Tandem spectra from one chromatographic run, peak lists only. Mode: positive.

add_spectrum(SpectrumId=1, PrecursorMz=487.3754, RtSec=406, peakList=[(149.1327,411),(150.1366,108),(163.1478,383),(164.1540,78),(167.1415,196),(168.1444,71),(177.1590,114),(181.1588,198),(195.1754,202),(198.1816,75),(199.1652,71),(200.1715,77),(213.1839,74),(219.2085,207),(233.2242,210),(251.2386,166),(269.2495,198),(270.2583,68),(283.2655,65),(408.4195,999),(409.4244,276),(485.4001,331)])

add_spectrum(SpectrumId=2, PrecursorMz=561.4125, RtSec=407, peakList=[(163.1484,266),(165.0919,314),(195.1766,290),(226.2230,262),(244.2258,655),(250.1786,999),(268.2634,262),(269.2441,276),(287.2345,341),(307.1865,832),(308.2944,494),(325.3301,395),(349.2361,705),(350.3058,590),(377.2633,286),(429.3349,399),(475.3965,433),(493.4016,805),(559.3782,576),(559.4354,948)])

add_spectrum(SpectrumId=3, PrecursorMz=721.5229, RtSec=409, peakList=[(184.1695,19),(507.3289,192),(508.3300,71),(509.3324,19),(719.5082,428),(721.5221,999)])

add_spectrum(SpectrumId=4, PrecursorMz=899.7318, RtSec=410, peakList=[(408.4223,111),(461.3612,999),(462.3630,285),(463.3749,41)])

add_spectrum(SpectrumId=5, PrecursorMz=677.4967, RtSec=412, peakList=[(239.1972,8),(355.2675,13),(463.2966,10),(464.3096,14),(675.2973,8),(675.4827,33),(677.4957,999)])

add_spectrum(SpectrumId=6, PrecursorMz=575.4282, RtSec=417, peakList=[(239.2005,96),(249.1461,26),(277.2149,30),(279.1575,78),(295.2246,24),(307.1875,76),(321.2035,496),(322.2070,104),(359.3146,31),(533.3805,84),(573.4459,34),(575.4265,999)])

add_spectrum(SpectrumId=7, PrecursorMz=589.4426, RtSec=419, peakList=[(149.1315,17),(161.1276,12),(221.2282,12),(228.1822,12),(245.2256,25),(249.1070,13),(263.2388,29),(355.2677,20),(356.2653,45),(357.2724,29),(377.2655,88),(378.2650,18),(405.3003,19),(419.3079,25),(433.3297,41),(447.3420,50),(448.3522,19),(586.4490,13),(587.4512,28),(587.4998,12),(589.4421,999)])

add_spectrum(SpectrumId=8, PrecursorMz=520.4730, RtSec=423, peakList=[(156.1379,52),(170.1530,44),(308.2953,999),(309.2987,248),(310.3105,145)])

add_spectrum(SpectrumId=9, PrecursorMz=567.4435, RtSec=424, peakList=[(145.1011,52),(175.1489,119),(177.1628,54),(193.1615,65),(199.1466,71),(201.1632,57),(213.1626,113),(221.1542,109),(225.1620,62),(227.1425,54),(227.1832,53),(239.1642,66),(245.1512,103),(247.1683,126),(254.2030,55),(259.1753,55),(273.1832,81),(355.2631,999),(356.2672,221),(357.2690,55),(358.3104,370),(359.3142,63)])

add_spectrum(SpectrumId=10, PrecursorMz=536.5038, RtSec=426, peakList=[(299.0622,70),(324.3261,836),(325.3300,194),(342.3372,999),(343.3403,243),(536.5040,63)])

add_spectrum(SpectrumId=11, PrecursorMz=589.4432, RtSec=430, peakList=[(239.2011,84),(279.1582,69),(291.2321,31),(309.2387,30),(321.2037,417),(322.2061,80),(323.2559,37),(335.2201,93),(547.4029,42),(587.4606,23),(589.4415,999)])

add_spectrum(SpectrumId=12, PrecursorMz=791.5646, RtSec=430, peakList=[(579.3843,349),(580.3888,127),(581.3962,38),(788.5699,19),(789.5510,37),(789.6502,21),(791.5646,999)])

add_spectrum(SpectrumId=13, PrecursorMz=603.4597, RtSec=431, peakList=[(223.0938,7),(235.1652,8),(349.2317,8),(350.2392,7),(371.3276,9),(389.2663,7),(389.3454,12),(391.2815,145),(392.2840,36),(393.2862,8),(405.2972,66),(406.3020,21),(419.3108,60),(420.3145,14),(433.3292,38),(434.3334,18),(447.3454,31),(448.3506,6),(600.4615,10),(601.4478,12),(603.4593,999)])

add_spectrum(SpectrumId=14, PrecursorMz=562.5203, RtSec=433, peakList=[(147.1161,51),(156.1389,63),(170.1544,49),(184.1682,75),(198.1849,64),(212.1987,56),(263.2379,43),(350.3424,999),(351.3461,274),(352.3183,60),(352.3454,50)])

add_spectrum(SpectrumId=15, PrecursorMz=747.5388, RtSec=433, peakList=[(535.3599,469),(536.3611,126),(537.3665,34),(747.5380,999)])

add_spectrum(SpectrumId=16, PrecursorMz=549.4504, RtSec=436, peakList=[(147.1172,12),(189.1633,13),(265.1424,11),(279.1206,13),(324.3244,11),(328.3210,17),(334.3131,11),(335.3168,16),(336.3248,140),(337.3296,24),(338.3415,34),(339.3411,21),(342.3330,26),(356.3141,13),(493.4215,13),(546.4054,50),(547.3871,29),(549.4487,999)])

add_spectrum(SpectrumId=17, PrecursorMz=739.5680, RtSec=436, peakList=[(357.2817,52),(736.4653,31),(737.5340,169),(739.5707,999)])

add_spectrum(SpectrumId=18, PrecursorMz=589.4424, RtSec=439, peakList=[(239.2006,59),(240.2048,14),(377.2658,264),(378.2693,71),(391.2826,49),(419.3086,12),(589.4432,999)])

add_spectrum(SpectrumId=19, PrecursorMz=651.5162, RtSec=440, peakList=[(439.3237,40),(649.4495,181),(651.5161,999)])

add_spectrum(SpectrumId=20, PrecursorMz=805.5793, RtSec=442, peakList=[(593.4028,348),(594.4032,103),(595.4066,29),(803.5482,15),(805.5804,999)])

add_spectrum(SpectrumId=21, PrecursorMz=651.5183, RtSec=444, peakList=[(239.2001,5),(263.2363,7),(437.3235,14),(438.3236,9),(648.5140,7),(649.4506,68),(649.5016,127),(651.5170,999)])

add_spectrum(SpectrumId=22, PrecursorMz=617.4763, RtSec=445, peakList=[(175.1499,10),(245.2215,9),(263.2390,29),(310.3128,18),(321.2386,24),(328.3180,10),(349.2343,12),(390.3444,11),(391.2869,10),(393.9704,16),(405.2955,159),(406.3003,35),(413.9714,10),(419.3184,31),(433.3305,30),(434.3365,9),(447.3456,54),(448.3524,15),(475.9885,10),(540.0022,20),(615.4654,17),(617.4747,999)])

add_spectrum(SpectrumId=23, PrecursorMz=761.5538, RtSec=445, peakList=[(310.3043,37),(549.3760,624),(550.3749,176),(551.3790,51),(758.5453,33),(758.6301,31),(759.5833,30),(761.5537,999)])

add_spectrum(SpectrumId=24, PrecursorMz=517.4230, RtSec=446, peakList=[(310.3108,154),(475.3738,43),(476.3727,7),(517.4238,999)])

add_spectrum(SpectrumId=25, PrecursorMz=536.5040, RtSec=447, peakList=[(324.3265,999),(325.3296,223),(342.3372,460),(343.3401,125),(536.5041,64)])

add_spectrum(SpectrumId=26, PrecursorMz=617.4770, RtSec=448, peakList=[(245.2240,47),(328.3233,66),(349.2321,67),(393.9649,60),(405.2935,129),(407.3134,56),(413.9729,40),(447.3559,46),(455.9886,49),(475.9952,37),(540.0086,91),(615.4637,49),(617.4763,999)])

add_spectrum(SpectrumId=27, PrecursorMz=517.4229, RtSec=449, peakList=[(308.2897,25),(310.3103,37),(475.3738,39),(476.3843,29),(517.4236,999)])

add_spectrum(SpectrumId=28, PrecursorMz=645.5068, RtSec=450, peakList=[(475.3752,132),(476.3741,122),(489.3919,149),(643.5212,117),(645.5100,999)])

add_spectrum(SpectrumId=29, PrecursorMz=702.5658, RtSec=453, peakList=[(149.1336,44),(161.1307,45),(163.1476,56),(173.1335,41),(175.1475,131),(189.1642,76),(201.1619,108),(215.1776,44),(249.1860,41),(317.2502,43),(321.2551,65),(331.2598,88),(339.2678,194),(357.2807,162),(399.3283,164),(413.3406,999),(414.3479,269)])

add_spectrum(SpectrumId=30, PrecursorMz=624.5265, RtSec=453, peakList=[(161.1303,41),(163.1476,67),(175.1487,53),(177.1626,54),(191.1804,41),(193.1584,51),(195.1764,56),(245.2284,88),(263.2356,41),(417.3752,53),(431.3932,124),(449.4008,48),(450.3984,43),(540.0046,152),(621.4808,48),(622.0282,999)])

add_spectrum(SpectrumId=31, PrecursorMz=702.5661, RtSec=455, peakList=[(147.1177,67),(149.1322,100),(161.1310,76),(163.1467,63),(175.1484,127),(176.1503,40),(177.1274,42),(201.1631,122),(237.1849,99),(251.1971,40),(263.2000,51),(317.2451,56),(321.2543,79),(331.2634,63),(339.2673,172),(340.2691,42),(357.2783,81),(358.2805,46),(399.3256,89),(413.3406,999),(414.3440,320),(415.3471,45)])

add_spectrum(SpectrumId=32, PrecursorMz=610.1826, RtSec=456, peakList=[(149.0448,262),(167.0533,168),(177.1634,80),(195.1734,83),(221.0831,230),(239.0954,418),(240.1011,119),(266.9987,166),(281.0515,215),(285.0105,390),(286.0081,136),(299.0617,258),(300.0664,72),(303.0231,80),(326.9678,77),(355.0714,999),(356.0711,241),(357.0714,142),(400.9829,106),(415.0352,112),(418.9974,193),(607.4877,131)])

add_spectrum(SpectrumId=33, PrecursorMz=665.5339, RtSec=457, peakList=[(170.1520,24),(193.1582,17),(212.2033,16),(240.2322,41),(495.2610,17),(551.3301,16),(663.2783,16),(663.4677,163),(665.5325,999)])

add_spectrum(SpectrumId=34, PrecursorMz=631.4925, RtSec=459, peakList=[(223.1321,8),(235.1645,7),(377.2675,38),(378.2661,16),(419.3130,162),(420.3196,24),(421.3232,16),(433.3311,36),(434.3319,14),(447.3448,59),(448.3494,17),(461.3673,7),(489.3942,17),(629.5019,12),(631.4925,999)])

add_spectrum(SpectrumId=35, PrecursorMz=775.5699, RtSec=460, peakList=[(245.1550,117),(245.2281,163),(355.2669,999),(356.2668,116),(563.3915,131),(564.3984,101),(772.5696,167),(773.6006,149),(775.5654,387)])

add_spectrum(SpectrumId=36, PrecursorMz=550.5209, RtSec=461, peakList=[(324.3254,54),(338.3421,999),(339.3474,216),(356.3528,344),(357.3557,78),(550.5240,42)])

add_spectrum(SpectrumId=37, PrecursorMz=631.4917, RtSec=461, peakList=[(324.3214,31),(342.3326,24),(377.2671,37),(378.2798,21),(419.3144,115),(420.3175,39),(475.3813,29),(489.3976,37),(490.3973,23),(629.3069,23),(631.4928,999)])

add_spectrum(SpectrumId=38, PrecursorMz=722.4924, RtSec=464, peakList=[(147.1189,51),(439.2012,181),(495.2663,735),(496.2681,161),(551.3293,999),(552.3345,344),(607.3900,847),(608.3879,253),(609.3924,69),(663.3708,52),(663.4556,508),(664.4612,140),(665.4516,87),(685.4313,140)])

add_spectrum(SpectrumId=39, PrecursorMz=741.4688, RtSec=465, peakList=[(439.2021,142),(440.2085,43),(495.2648,760),(496.2676,252),(497.2740,57),(551.3273,999),(552.3323,311),(553.3389,62),(607.3910,886),(608.3956,346),(609.3939,60),(663.4520,549),(664.4530,287),(665.4642,114),(738.5202,58),(739.0169,85),(739.5085,43)])

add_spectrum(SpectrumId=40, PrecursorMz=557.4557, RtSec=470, peakList=[(235.1625,8),(239.2023,12),(324.3294,8),(345.2795,176),(346.2816,34),(347.2899,17),(515.4080,19),(516.4083,10),(557.4562,999)])

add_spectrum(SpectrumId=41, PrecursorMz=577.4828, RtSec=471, peakList=[(350.3422,80),(351.3406,24),(352.3565,67),(575.4151,237),(577.4819,999)])

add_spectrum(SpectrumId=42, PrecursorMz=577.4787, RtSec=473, peakList=[(350.3396,117),(351.3415,52),(352.3562,94),(575.4141,575),(577.4798,999)])

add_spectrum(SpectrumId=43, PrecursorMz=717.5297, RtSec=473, peakList=[(177.1252,27),(307.1870,87),(319.2423,25),(321.2592,28),(335.2160,25),(339.2655,34),(349.2358,90),(355.2622,24),(357.2750,34),(391.2805,92),(392.2819,33),(395.2807,36),(397.3120,85),(413.3421,164),(414.3434,43),(415.3420,27),(463.3056,56),(505.3463,135),(547.3945,66),(715.5419,66),(715.6165,40),(717.5280,999)])

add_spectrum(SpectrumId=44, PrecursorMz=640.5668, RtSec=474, peakList=[(170.1529,40),(238.2167,41),(428.3880,999),(429.3914,340),(430.3963,53),(433.3265,166),(447.3462,47)])

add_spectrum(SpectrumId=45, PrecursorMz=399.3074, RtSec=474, peakList=[(197.0784,50),(399.3085,999)])

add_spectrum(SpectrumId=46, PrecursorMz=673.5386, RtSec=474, peakList=[(177.0875,7),(239.2069,8),(305.2585,8),(350.3459,8),(373.3112,8),(391.2803,29),(447.3405,7),(459.3425,11),(461.3592,93),(462.3622,31),(465.3550,42),(466.3593,9),(475.3767,60),(476.3814,10),(489.3955,66),(490.3910,29),(503.4100,11),(517.4223,69),(518.4305,26),(670.5717,24),(671.5206,46),(673.5381,999)])

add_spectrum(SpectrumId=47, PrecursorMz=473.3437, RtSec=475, peakList=[(471.3574,68),(473.3459,999)])

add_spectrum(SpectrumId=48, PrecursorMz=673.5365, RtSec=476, peakList=[(181.0782,11),(226.2166,9),(305.2406,19),(409.2554,8),(409.2917,8),(461.3576,108),(462.3647,23),(465.3558,19),(475.3781,121),(476.3790,28),(489.3896,154),(490.3939,47),(517.4223,102),(518.4258,27),(670.5670,22),(671.5225,36),(671.5826,10),(673.5372,999)])

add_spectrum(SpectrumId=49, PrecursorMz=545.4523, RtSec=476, peakList=[(545.4041,292),(545.4539,999)])

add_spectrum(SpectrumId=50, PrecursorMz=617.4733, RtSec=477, peakList=[(255.1202,40),(295.2169,31),(405.2951,199),(406.3040,67),(407.3065,27),(489.3891,74),(490.3972,42),(540.0009,28),(617.4764,999)])

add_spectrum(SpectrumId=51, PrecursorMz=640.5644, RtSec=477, peakList=[(170.1543,45),(428.3882,999),(429.3901,288),(433.3266,58)])

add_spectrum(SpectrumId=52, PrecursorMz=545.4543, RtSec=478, peakList=[(545.4041,298),(545.4553,999)])

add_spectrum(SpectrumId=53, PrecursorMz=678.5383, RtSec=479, peakList=[(193.0829,87),(230.2151,72),(465.3562,73),(675.5470,536),(676.5477,244),(678.5361,999)])

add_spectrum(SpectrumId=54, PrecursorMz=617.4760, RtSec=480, peakList=[(540.0045,159),(617.4719,999)])

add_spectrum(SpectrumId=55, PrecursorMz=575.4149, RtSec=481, peakList=[(572.4994,53),(573.4044,51),(573.4782,43),(575.4162,999)])

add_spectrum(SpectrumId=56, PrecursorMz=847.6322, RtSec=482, peakList=[(635.4502,256),(636.4530,117),(845.6426,41),(847.6282,999)])

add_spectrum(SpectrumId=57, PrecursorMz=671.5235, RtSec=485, peakList=[(179.1048,25),(346.2758,23),(349.2352,132),(350.2396,39),(377.2658,66),(378.2677,32),(459.3453,272),(460.3469,110),(476.4745,18),(503.4117,24),(515.4099,36),(668.5111,22),(668.5551,116),(669.3458,19),(669.5621,70),(671.5234,999)])

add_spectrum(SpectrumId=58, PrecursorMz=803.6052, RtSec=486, peakList=[(195.1068,12),(591.4261,241),(592.4291,101),(593.4266,27),(800.5902,12),(803.6018,999)])

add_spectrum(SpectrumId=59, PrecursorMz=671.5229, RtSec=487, peakList=[(181.0820,49),(329.1594,57),(459.3430,316),(460.3516,164),(668.5538,373),(669.4156,42),(669.5545,158),(671.5226,999)])

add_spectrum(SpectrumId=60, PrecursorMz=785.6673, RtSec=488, peakList=[(461.3586,232),(462.3627,78),(533.3855,23),(587.4980,54),(588.5012,25),(783.6484,90),(785.6639,999)])

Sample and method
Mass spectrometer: maXis
Run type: standard
Method: LC-MS/MS, maXis Q-ToF, positive mode
Material: synthetic acyl ester mixture with fatty acid C13:1
Study: Synthetic mixtures of acyl esters
